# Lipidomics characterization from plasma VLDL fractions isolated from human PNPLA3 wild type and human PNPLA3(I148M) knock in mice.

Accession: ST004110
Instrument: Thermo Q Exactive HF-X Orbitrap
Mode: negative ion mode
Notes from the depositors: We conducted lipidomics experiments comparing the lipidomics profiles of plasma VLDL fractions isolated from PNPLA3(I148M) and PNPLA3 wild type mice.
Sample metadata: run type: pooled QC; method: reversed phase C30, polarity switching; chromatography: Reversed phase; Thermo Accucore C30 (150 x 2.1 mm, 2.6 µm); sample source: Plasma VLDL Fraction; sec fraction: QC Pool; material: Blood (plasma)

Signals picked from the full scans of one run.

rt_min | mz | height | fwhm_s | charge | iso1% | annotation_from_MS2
0.10 | 214.8325 | 8.5e4 | 2 | 1 | 26 |
0.10 | 337.9061 | 8.2e4 | 3 | - | - |
0.10 | 225.9084 | 6.5e4 | 5 | - | - |
0.10 | 212.8345 | 6.5e4 | 2 | - | - |
0.10 | 203.8685 | 6.5e4 | 2 | - | - |
0.15 | 248.9731 | 5.6e6 | 16 | - | - |
0.17 | 249.9768 | 1.4e5 | 19 | - | - |
0.19 | 257.9391 | 1.6e5 | 22 | - | - |
0.19 | 258.9007 | 1.5e5 | 14 | - | - |
0.22 | 200.8584 | 1.4e5 | 14 | - | - |
0.22 | 272.8834 | 1.5e5 | 19 | - | - |
0.57 | 210.9005 | 7.6e4 | 36 | - | - |
0.74 | 231.9315 | 8.6e4 | 22 | - | - |
0.78 | 208.9343 | 1.6e5 | 1 | - | - |
0.79 | 213.8795 | 2.8e5 | 1 | - | - |
0.79 | 215.8764 | 1.2e5 | 1 | - | - |
0.79 | 210.9308 | 1.0e5 | 1 | - | - |
0.81 | 201.8016 | 4.9e6 | 4 | 1 | 2 |
0.81 | 209.9486 | 7.4e5 | 3 | 1 | 13 |
0.81 | 200.8050 | 5.0e5 | 4 | 1 | 8 |
0.81 | 217.8961 | 1.2e5 | 3 | - | - |
0.81 | 268.8009 | 7.3e4 | 3 | - | - |
0.82 | 219.8915 | 1.9e6 | 4 | 1 | 2 |
0.82 | 223.8855 | 5.7e5 | 4 | 1 | 3 |
0.83 | 205.8393 | 1.2e6 | 4 | 1 | 2 |
0.83 | 209.8334 | 3.9e5 | 4 | - | - |
0.83 | 203.8439 | 6.8e4 | 4 | - | - |
0.84 | 257.8188 | 9.4e6 | 2 | - | - |
0.84 | 255.8222 | 8.6e6 | 2 | - | - |
0.84 | 259.8155 | 3.8e6 | 2 | - | - |
0.84 | 258.8186 | 6.3e5 | 2 | - | - |
0.84 | 219.8451 | 5.2e5 | 2 | - | - |
0.84 | 221.8420 | 3.5e5 | 2 | - | - |
0.84 | 299.8660 | 2.2e5 | 2 | - | - |
0.84 | 287.0021 | 2.1e5 | 9 | 1 | 16 |
0.84 | 212.8493 | 1.8e5 | 2 | - | - |
0.84 | 209.8493 | 1.3e5 | 2 | - | - |
0.84 | 210.8483 | 1.2e5 | 2 | - | - |
0.84 | 206.8503 | 1.1e5 | 2 | - | - |
0.84 | 265.8508 | 9.4e4 | 2 | - | - |
0.84 | 267.8475 | 9.0e4 | 2 | - | - |
0.84 | 234.8505 | 8.7e4 | 2 | - | - |
0.84 | 208.8486 | 8.1e4 | 2 | - | - |
0.84 | 214.8512 | 7.4e4 | 2 | - | - |
0.84 | 263.8087 | 6.4e4 | 4 | - | - |
0.85 | 241.9941 | 1.5e5 | 5 | - | - |
0.85 | 241.1443 | 7.8e4 | 6 | 1 | 15 |
0.86 | 242.0067 | 8.2e4 | 3 | - | - |
0.87 | 298.9430 | 6.7e4 | 9 | - | - |
0.87 | 225.0167 | 6.0e5 | 8 | 1 | 6 |
0.87 | 238.9315 | 1.2e5 | 4 | - | - |
0.87 | 202.9285 | 1.1e5 | 7 | - | - |
0.87 | 306.9191 | 1.1e5 | 4 | - | - |
0.88 | 248.9606 | 7.0e5 | 4 | 1 | 5 |
0.88 | 316.9479 | 3.4e5 | 4 | 1 | 5 |
0.88 | 384.9355 | 1.3e5 | 4 | - | - |
0.88 | 452.9230 | 6.4e4 | 3 | - | - |
0.88 | 374.9067 | 6.1e4 | 4 | - | - |
0.89 | 242.9434 | 1.2e5 | 8 | 1 | 5 |
0.90 | 244.9080 | 6.7e4 | 13 | - | - |
0.92 | 666.8544 | 1.0e5 | 8 | 1 | 30 |
0.92 | 664.8575 | 7.8e4 | 9 | - | - |
0.92 | 632.8932 | 1.2e5 | 10 | - | - |
0.92 | 338.9943 | 9.1e4 | 9 | 1 | 19 |
0.93 | 211.0973 | 1.5e5 | 17 | - | - |
0.93 | 433.1406 | 7.3e4 | 7 | - | - |
0.93 | 333.1133 | 6.7e4 | 7 | 1 | 27 | C21H17O4-
0.94 | 227.0712 | 1.9e5 | 5 | 1 | 15 |
0.94 | 239.0924 | 1.8e5 | 16 | - | - |
0.96 | 242.0069 | 6.6e4 | 13 | - | - |
0.98 | 282.0984 | 1.4e5 | 8 | - | - |
0.98 | 447.1349 | 1.1e5 | 14 | 1 | 25 |
1.00 | 242.1761 | 2.5e5 | 16 | - | - |
1.01 | 214.9879 | 1.5e5 | 15 | 1 | 6 |
1.04 | 205.8393 | 1.2e5 | 6 | - | - |
1.04 | 207.8364 | 1.2e5 | 6 | - | - |
1.06 | 257.8191 | 1.9e6 | 4 | - | - |
1.06 | 255.8222 | 1.9e6 | 4 | - | - |
1.06 | 259.8160 | 6.8e5 | 4 | - | - |
1.06 | 212.8494 | 3.0e5 | 6 | - | - |
1.06 | 210.8485 | 2.1e5 | 6 | - | - |
1.06 | 209.8495 | 2.1e5 | 6 | - | - |
1.06 | 206.8504 | 1.9e5 | 6 | - | - |
1.06 | 213.8795 | 1.7e5 | 6 | - | - |
1.06 | 208.8484 | 1.6e5 | 6 | - | - |
1.06 | 256.8219 | 1.4e5 | 4 | - | - |
1.06 | 214.8513 | 1.3e5 | 6 | - | - |
1.06 | 258.8189 | 1.2e5 | 4 | - | - |
1.06 | 253.8267 | 1.2e5 | 3 | - | - |
1.06 | 211.8505 | 1.1e5 | 5 | - | - |
1.06 | 261.8129 | 1.0e5 | 4 | - | - |
1.06 | 214.8461 | 8.8e4 | 6 | - | - |
1.06 | 458.9129 | 8.3e4 | 14 | - | - |
1.06 | 492.8740 | 7.8e4 | 16 | - | - |
1.06 | 221.8422 | 7.8e4 | 4 | - | - |
1.07 | 258.9007 | 1.2e5 | 8 | - | - |
1.07 | 219.8451 | 1.1e5 | 4 | - | - |
1.07 | 309.1709 | 1.0e5 | 13 | - | - |
1.07 | 201.8016 | 8.1e4 | 3 | - | - |
1.07 | 215.8764 | 7.4e4 | 5 | - | - |
1.07 | 528.8321 | 6.1e4 | 20 | - | - |
1.08 | 229.8745 | 1.1e5 | 7 | - | - |
1.08 | 460.9098 | 8.2e4 | 15 | - | - |
1.08 | 253.1445 | 7.9e4 | 15 | - | - |
1.09 | 494.8709 | 1.1e5 | 17 | - | - |
1.09 | 200.8584 | 9.2e4 | 8 | - | - |
1.09 | 496.8680 | 7.7e4 | 16 | 1 | 17 |
1.09 | 508.8866 | 7.4e4 | 19 | 1 | 17 |
1.09 | 542.8482 | 6.1e4 | 19 | - | - |
1.13 | 293.1760 | 3.7e5 | 12 | 1 | 19 |
1.14 | 248.9732 | 3.6e6 | 22 | - | - |
1.14 | 305.1184 | 2.0e5 | 18 | 1 | 22 | C20H17O3-
1.14 | 208.9343 | 1.0e5 | 5 | - | - |
1.14 | 295.1551 | 7.7e4 | 13 | - | - |
1.14 | 210.9306 | 7.3e4 | 4 | - | - |
1.15 | 411.1603 | 1.2e5 | 15 | 1 | 33 |
1.18 | 239.1288 | 2.7e5 | 10 | 1 | 15 |
1.18 | 223.0281 | 8.7e4 | 10 | - | - |
1.18 | 311.0828 | 1.3e6 | 10 | 1 | 21 |
1.19 | 239.0596 | 1.9e5 | 10 | - | - |
1.21 | 265.1481 | 2.1e5 | 14 | - | - |
1.21 | 310.0749 | 1.1e5 | 5 | - | - |
1.22 | 242.0822 | 9.9e4 | 8 | - | - |
1.24 | 297.1531 | 2.8e5 | 21 | 1 | 18 |
1.31 | 293.1397 | 1.1e5 | 9 | 1 | 18 |
1.33 | 208.0976 | 3.3e5 | 8 | 1 | 12 |
1.33 | 313.0787 | 2.0e5 | 9 | - | - |
1.41 | 249.9769 | 8.6e4 | 23 | - | - |
1.52 | 311.1688 | 6.0e5 | 31 | 1 | 19 |
1.74 | 326.1878 | 1.0e5 | 19 | - | - |
1.76 | 325.1844 | 5.1e5 | 20 | - | - |
1.88 | 612.3311 | 1.4e5 | 11 | 1 | 35 |
1.93 | 524.2785 | 1.5e5 | 11 | 1 | 33 |
1.99 | 588.3312 | 2.4e5 | 11 | 1 | 32 |
2.06 | 500.2787 | 8.3e4 | 12 | - | - |
2.07 | 564.3310 | 5.5e5 | 10 | 1 | 28 | LPC 18:2, C26H50NO7P [M+HCOO]-
2.07 | 299.2593 | 6.9e4 | 15 | 1 | 23 |
2.42 | 507.1216 | 1.4e5 | 12 | 1 | 45 |
2.45 | 240.0582 | 8.1e4 | 11 | - | - |
2.47 | 239.0595 | 5.9e5 | 12 | - | - |
2.47 | 223.0281 | 2.7e5 | 11 | - | - |
2.47 | 497.0930 | 7.7e4 | 11 | 1 | 38 |
2.53 | 248.9731 | 6.4e6 | 12 | 1 | 2 |
2.57 | 480.3095 | 1.0e5 | 11 | 1 | 29 |
2.57 | 541.3343 | 8.8e5 | 12 | 1 | 20 |
2.60 | 540.3310 | 3.0e6 | 12 | - | - |
2.62 | 231.9314 | 2.1e5 | 22 | - | - |
2.67 | 452.2783 | 6.5e4 | 11 | - | - |
2.74 | 573.3904 | 1.7e6 | 12 | 1 | 30 |
2.75 | 567.3500 | 1.6e5 | 13 | 1 | 22 |
2.75 | 572.3843 | 1.1e5 | 12 | - | - |
2.77 | 566.3466 | 5.1e5 | 13 | - | - | LPC 18:1, C26H52NO7P [M+HCOO]-
2.82 | 486.3414 | 1.2e5 | 12 | 1 | 19 |
2.85 | 485.3380 | 4.7e5 | 12 | - | - |
2.94 | 327.2330 | 9.0e4 | 13 | - | - |
3.32 | 303.2330 | 6.6e4 | 14 | - | - |
3.54 | 571.1118 | 2.2e5 | 13 | 1 | 50 |
3.54 | 598.1309 | 1.3e5 | 15 | 1 | 50 |
3.54 | 314.0781 | 7.4e4 | 13 | - | - |
3.55 | 581.1407 | 4.5e5 | 13 | 1 | 51 |
3.56 | 240.0582 | 1.1e5 | 13 | 1 | 12 |
3.57 | 239.0595 | 8.4e5 | 14 | - | - |
3.57 | 223.0281 | 4.5e5 | 14 | - | - |
3.57 | 241.0564 | 9.3e4 | 13 | - | - |
3.58 | 313.0786 | 3.2e5 | 14 | - | - |
3.58 | 583.1387 | 1.5e5 | 13 | 1 | 36 |
3.58 | 424.1561 | 6.3e4 | 13 | - | - |
3.60 | 379.1584 | 7.5e4 | 14 | - | - |
3.95 | 248.9731 | 5.3e6 | 18 | - | - |
4.01 | 568.3623 | 1.3e6 | 16 | 1 | 31 |
4.62 | 356.1655 | 6.6e4 | 16 | 1 | 23 |
4.66 | 255.2329 | 6.2e4 | 19 | 1 | 20 |
4.67 | 400.1560 | 1.6e5 | 17 | - | - |
4.68 | 355.1585 | 2.3e5 | 19 | - | - |
4.89 | 426.1719 | 6.1e4 | 16 | 1 | 30 |
4.93 | 381.1742 | 8.4e4 | 16 | - | - |
5.03 | 646.1316 | 2.3e5 | 17 | - | - |
5.03 | 649.1266 | 8.3e4 | 16 | 1 | 35 |
5.04 | 674.1481 | 1.5e5 | 18 | 1 | 40 |
5.05 | 658.1581 | 1.6e5 | 16 | - | - |
5.06 | 655.1598 | 8.8e5 | 16 | - | - |
5.06 | 314.0782 | 1.6e5 | 17 | - | - |
5.07 | 657.1582 | 3.8e5 | 16 | - | - |
5.07 | 313.0787 | 7.7e5 | 17 | - | - |
5.07 | 656.1605 | 5.3e5 | 16 | - | - |
5.07 | 645.1310 | 3.7e5 | 17 | - | - |
5.07 | 647.1286 | 2.8e5 | 18 | 1 | 47 |
5.07 | 239.0596 | 2.5e5 | 18 | - | - |
5.08 | 315.0750 | 1.1e5 | 16 | - | - |
5.09 | 223.0281 | 1.7e5 | 18 | - | - |
5.09 | 297.0472 | 1.2e5 | 17 | - | - |
5.09 | 659.1563 | 6.5e4 | 15 | - | - |
5.12 | 672.1499 | 3.6e5 | 18 | 1 | 61 |
5.32 | 248.9731 | 8.0e6 | 13 | 1 | 3 |
5.74 | 466.3079 | 1.1e5 | 19 | - | - |
5.76 | 465.3045 | 3.6e5 | 20 | - | - | C27H45O4S-
6.22 | 557.8483 | 1.1e5 | 181 | - | - |
6.25 | 745.6109 | 3.5e5 | 98 | - | - |
6.25 | 725.6422 | 9.7e4 | 31 | - | - |
6.25 | 702.8128 | 7.9e4 | 87 | - | - |
6.25 | 859.5879 | 6.0e4 | 22 | - | - |
6.26 | 519.8932 | 1.8e5 | 207 | - | - |
6.26 | 567.8700 | 1.3e5 | 185 | - | - |
6.26 | 553.8547 | 1.2e5 | 195 | - | - |
6.26 | 501.9447 | 1.0e5 | 38 | - | - |
6.26 | 605.8252 | 7.1e4 | 88 | - | - |
6.28 | 517.8961 | 7.0e4 | 172 | - | - |
6.29 | 485.9320 | 1.3e5 | 172 | - | - |
6.29 | 571.8640 | 1.2e5 | 175 | - | - |
6.30 | 535.9058 | 1.8e5 | 202 | - | - |
6.32 | 489.9262 | 7.1e4 | 76 | - | - |
6.33 | 531.9119 | 6.2e4 | 96 | - | - |
6.34 | 523.8871 | 1.3e5 | 173 | - | - |
6.34 | 603.8282 | 7.9e4 | 162 | 1 | 17 |
6.35 | 521.8902 | 2.2e5 | 174 | - | - |
6.35 | 533.9088 | 1.6e5 | 170 | 1 | 17 |
6.35 | 555.8514 | 1.5e5 | 169 | - | - |
6.35 | 487.9290 | 1.4e5 | 103 | - | - |
6.35 | 537.9027 | 1.2e5 | 87 | - | - |
6.35 | 499.9477 | 1.0e5 | 77 | - | - |
6.35 | 492.8745 | 7.2e4 | 56 | - | - |
6.38 | 569.8669 | 1.6e5 | 180 | - | - |
6.39 | 496.8684 | 7.0e4 | 55 | - | - |
6.42 | 528.8324 | 6.1e4 | 61 | - | - |
6.43 | 460.9103 | 6.6e4 | 53 | - | - |
6.45 | 584.8409 | 6.2e4 | 34 | - | - |
6.46 | 586.8380 | 8.9e4 | 39 | - | - |
6.46 | 500.9059 | 1.2e5 | 42 | - | - |
6.47 | 719.1501 | 9.4e5 | 12 | - | - |
6.47 | 516.9184 | 2.5e5 | 39 | - | - |
6.47 | 540.8567 | 1.4e5 | 44 | - | - |
6.47 | 508.8903 | 1.0e5 | 59 | 1 | 17 |
6.48 | 518.9155 | 2.7e5 | 42 | - | - |
6.48 | 552.8768 | 1.9e5 | 43 | - | - |
6.48 | 542.8510 | 9.1e4 | 51 | 1 | 19 |
6.48 | 588.8352 | 8.1e4 | 27 | - | - |
6.48 | 460.8915 | 7.1e4 | 41 | - | - |
6.48 | 472.9101 | 6.3e4 | 33 | 1 | 22 |
6.49 | 470.9386 | 2.6e5 | 40 | 1 | 18 |
6.49 | 514.9214 | 9.4e4 | 38 | - | - |
6.50 | 746.1689 | 1.1e6 | 14 | 1 | 63 |
6.50 | 212.9789 | 6.5e4 | 613 | - | - |
6.50 | 720.1508 | 5.8e5 | 13 | - | - |
6.50 | 482.9574 | 1.8e5 | 43 | 1 | 17 |
6.50 | 520.9131 | 1.7e5 | 41 | 1 | 21 |
6.50 | 550.8798 | 1.7e5 | 41 | - | - |
6.50 | 797.1657 | 1.3e5 | 14 | 1 | 71 |
6.50 | 494.8715 | 9.4e4 | 63 | - | - |
6.50 | 492.8553 | 9.0e4 | 38 | - | - |
6.50 | 494.8524 | 6.2e4 | 36 | - | - |
6.50 | 828.0979 | 6.2e4 | 12 | 1 | 83 |
6.51 | 721.1480 | 7.3e5 | 12 | 1 | 54 |
6.51 | 504.8999 | 3.4e5 | 38 | 1 | 18 |
6.51 | 297.0472 | 2.1e5 | 11 | - | - |
6.51 | 387.0975 | 2.0e5 | 11 | 1 | 31 |
6.51 | 486.9518 | 9.0e4 | 33 | 1 | 23 |
6.51 | 480.9603 | 8.8e4 | 30 | - | - |
6.51 | 225.0249 | 8.0e4 | 11 | - | - |
6.51 | 556.8719 | 7.6e4 | 25 | 1 | 22 |
6.51 | 490.8584 | 6.8e4 | 39 | - | - |
6.52 | 729.1789 | 3.7e6 | 11 | 1 | 65 |
6.52 | 749.1668 | 2.3e5 | 14 | 1 | 45 |
6.52 | 315.0749 | 1.7e5 | 10 | - | - |
6.52 | 536.8638 | 1.4e5 | 43 | - | - |
6.52 | 466.9445 | 1.3e5 | 38 | 1 | 21 |
6.52 | 209.0667 | 9.4e4 | 10 | - | - |
6.53 | 313.0786 | 1.1e6 | 11 | - | - |
6.53 | 239.0595 | 9.8e5 | 11 | - | - |
6.53 | 223.0281 | 8.0e5 | 11 | - | - |
6.53 | 240.0583 | 1.4e5 | 11 | - | - |
6.53 | 241.0563 | 1.2e5 | 11 | - | - |
6.53 | 456.8975 | 1.0e5 | 37 | 1 | 20 |
6.53 | 506.8709 | 6.9e4 | 25 | - | - |
6.54 | 314.0781 | 2.3e5 | 11 | - | - |
6.54 | 538.8606 | 1.8e5 | 41 | - | - |
6.54 | 211.0461 | 6.6e4 | 11 | - | - |
6.54 | 484.9545 | 1.7e5 | 40 | 1 | 19 |
6.54 | 224.0270 | 1.3e5 | 10 | - | - |
6.55 | 468.9416 | 2.6e5 | 43 | - | - |
6.57 | 502.9029 | 2.9e5 | 43 | - | - |
6.57 | 554.8742 | 1.5e5 | 41 | 1 | 18 |
6.59 | 434.9805 | 6.8e4 | 41 | - | - |
6.62 | 544.8460 | 6.2e4 | 72 | - | - |
6.66 | 634.8904 | 1.4e5 | 85 | - | - |
6.67 | 616.8806 | 2.1e5 | 85 | 1 | 28 |
6.67 | 584.9167 | 1.5e5 | 54 | - | - |
6.67 | 652.8388 | 1.5e5 | 88 | - | - |
6.67 | 654.8359 | 1.2e5 | 55 | 1 | 30 |
6.67 | 586.9141 | 8.9e4 | 47 | - | - |
6.67 | 429.1896 | 7.0e4 | 16 | 1 | 22 |
6.68 | 598.9322 | 1.2e5 | 55 | - | - |
6.70 | 428.1872 | 2.4e5 | 16 | - | - |
6.70 | 582.9196 | 1.7e5 | 85 | - | - |
6.71 | 283.2644 | 9.6e4 | 15 | - | - |
6.71 | 580.9229 | 7.6e4 | 55 | - | - |
6.72 | 383.1897 | 2.6e5 | 15 | 1 | 35 |
6.72 | 666.8545 | 1.9e5 | 86 | - | - |
6.72 | 762.6008 | 1.8e5 | 41 | 1 | 56 |
6.72 | 859.5879 | 1.2e5 | 16 | 1 | 64 |
6.72 | 735.5823 | 1.2e5 | 43 | 1 | 43 |
6.72 | 700.8157 | 8.8e4 | 88 | - | - |
6.72 | 628.8996 | 7.9e4 | 54 | - | - |
6.73 | 664.8576 | 1.4e5 | 87 | - | - |
6.73 | 596.9353 | 1.2e5 | 88 | - | - |
6.73 | 698.8188 | 6.6e4 | 87 | - | - |
6.74 | 746.6142 | 1.8e5 | 99 | 1 | 31 |
6.74 | 614.8840 | 8.8e4 | 49 | - | - |
6.74 | 670.8488 | 7.0e4 | 86 | - | - |
6.75 | 632.8933 | 2.1e5 | 87 | 1 | 31 |
6.75 | 650.8418 | 1.2e5 | 86 | 1 | 31 |
6.75 | 622.8721 | 6.4e4 | 83 | 1 | 33 |
6.76 | 686.7999 | 6.0e4 | 53 | - | - |
6.76 | 618.8776 | 2.3e5 | 93 | 1 | 30 |
6.76 | 668.8516 | 1.4e5 | 87 | - | - |
6.83 | 636.8876 | 6.1e4 | 84 | - | - |
6.84 | 630.8963 | 1.8e5 | 88 | 1 | 31 |
6.84 | 600.9294 | 7.0e4 | 51 | - | - |
7.32 | 736.5201 | 1.2e5 | 15 | 1 | 53 |
7.50 | 821.1882 | 9.8e5 | 16 | - | - |
7.50 | 919.1737 | 9.0e4 | 16 | - | - |
7.56 | 872.1856 | 1.2e5 | 16 | 1 | 80 |
7.56 | 803.1976 | 3.4e6 | 13 | 1 | 76 |
7.56 | 239.0595 | 2.6e6 | 12 | - | - |
7.56 | 796.1670 | 4.5e5 | 15 | - | - |
7.56 | 315.0748 | 8.1e4 | 11 | - | - |
7.57 | 223.0281 | 1.9e6 | 12 | - | - |
7.57 | 793.1688 | 8.6e5 | 15 | 1 | 74 |
7.57 | 313.0785 | 4.6e5 | 13 | - | - |
7.57 | 241.0563 | 2.7e5 | 12 | - | - |
7.57 | 225.0249 | 1.9e5 | 13 | - | - |
7.57 | 297.0471 | 9.5e4 | 14 | - | - |
7.57 | 809.1930 | 6.9e4 | 12 | 1 | 33 |
7.58 | 224.0270 | 2.5e5 | 13 | 1 | 10 |
7.58 | 822.1864 | 8.1e5 | 16 | 1 | 49 |
7.58 | 240.0582 | 3.3e5 | 13 | 1 | 11 |
7.58 | 797.1652 | 3.0e5 | 14 | 1 | 42 |
7.58 | 387.0975 | 1.0e5 | 12 | - | - |
7.58 | 314.0780 | 9.8e4 | 13 | - | - |
7.59 | 820.1875 | 1.4e6 | 15 | - | - |
7.59 | 795.1670 | 7.8e5 | 14 | - | - |
7.59 | 871.1848 | 1.6e5 | 15 | - | - |
7.62 | 917.1745 | 1.2e5 | 16 | 1 | 90 |
8.64 | 894.2062 | 1.4e6 | 16 | 1 | 78 |
8.64 | 948.2032 | 6.6e4 | 17 | - | - |
8.65 | 877.2163 | 2.6e6 | 14 | - | - |
8.65 | 879.2152 | 1.8e6 | 14 | 1 | 55 |
8.65 | 867.1874 | 7.3e5 | 15 | 1 | 76 |
8.65 | 225.0249 | 1.5e5 | 14 | - | - |
8.66 | 991.1932 | 1.7e5 | 18 | 1 | 93 |
8.67 | 239.0595 | 2.0e6 | 14 | - | - |
8.67 | 223.0280 | 1.6e6 | 13 | 1 | 1 |
8.67 | 313.0785 | 8.5e5 | 13 | - | - |
8.67 | 871.1840 | 2.8e5 | 15 | 1 | 46 |
8.67 | 898.2036 | 2.7e5 | 16 | 1 | 41 |
8.67 | 297.0471 | 1.6e5 | 13 | - | - |
8.67 | 315.0748 | 1.3e5 | 13 | - | - |
8.68 | 993.1927 | 1.6e5 | 17 | - | - |
8.69 | 241.0563 | 2.1e5 | 14 | - | - |
8.69 | 314.0780 | 1.8e5 | 12 | - | - |
8.69 | 883.2120 | 8.6e4 | 12 | - | - |
8.70 | 878.2168 | 2.1e6 | 14 | - | - |
8.70 | 224.0270 | 2.1e5 | 13 | - | - |
8.71 | 240.0582 | 2.6e5 | 14 | 1 | 12 |
8.73 | 945.2036 | 1.7e5 | 16 | 1 | 88 |
8.73 | 994.1920 | 8.5e4 | 17 | - | - |
8.76 | 947.2030 | 1.2e5 | 17 | - | - |
9.28 | 745.5526 | 6.2e4 | 20 | 1 | 52 |
9.60 | 248.9613 | 7.0e4 | 20 | - | - |
9.70 | 857.5193 | 1.1e5 | 18 | - | - |
9.77 | 947.2012 | 6.7e4 | 15 | - | - |
9.80 | 971.2239 | 5.4e5 | 17 | 1 | 56 |
9.81 | 315.0749 | 1.6e5 | 14 | 1 | 17 |
9.81 | 883.5350 | 8.4e4 | 17 | - | - | PI 38:5, C47H81O13P [M-H]-
9.82 | 968.2249 | 1.2e6 | 17 | 1 | 92 |
9.82 | 313.0786 | 1.1e6 | 15 | - | - |
9.82 | 223.0281 | 7.7e5 | 15 | 1 | 2 |
9.82 | 314.0781 | 2.4e5 | 14 | - | - |
9.82 | 240.0583 | 1.3e5 | 15 | - | - |
9.83 | 951.2350 | 2.1e6 | 15 | 1 | 87 |
9.83 | 239.0595 | 9.5e5 | 16 | - | - |
9.83 | 941.2063 | 5.5e5 | 16 | 1 | 85 |
9.83 | 224.0270 | 1.1e5 | 15 | 1 | 13 |
9.88 | 297.0472 | 1.9e5 | 15 | - | - |
9.89 | 241.0564 | 1.1e5 | 15 | - | - |
10.03 | 801.5489 | 7.0e4 | 21 | - | - |
10.09 | 800.5456 | 1.3e5 | 23 | - | - | C42H78NO8P [M+HCOO]-
10.13 | 850.5610 | 1.0e5 | 20 | - | - |
10.35 | 826.5611 | 1.3e5 | 20 | 1 | 52 | C44H80NO8P [M+HCOO]-
10.50 | 740.5473 | 1.4e6 | 18 | 1 | 43 |
10.51 | 739.5412 | 9.1e4 | 18 | - | - |
10.62 | 746.6068 | 5.2e5 | 23 | 1 | 51 |
10.62 | 843.5930 | 5.1e5 | 21 | 1 | 64 |
10.62 | 721.5855 | 9.8e4 | 25 | - | - |
10.63 | 720.5906 | 1.2e5 | 25 | - | - |
10.63 | 797.6031 | 6.2e4 | 17 | - | - |
10.69 | 747.5666 | 3.4e5 | 18 | 1 | 48 |
10.69 | 748.6125 | 7.1e4 | 21 | - | - |
10.70 | 288.1400 | 8.3e4 | 282 | - | - |
10.73 | 719.5870 | 2.4e5 | 27 | - | - |
10.73 | 726.6386 | 9.2e4 | 20 | 1 | 44 |
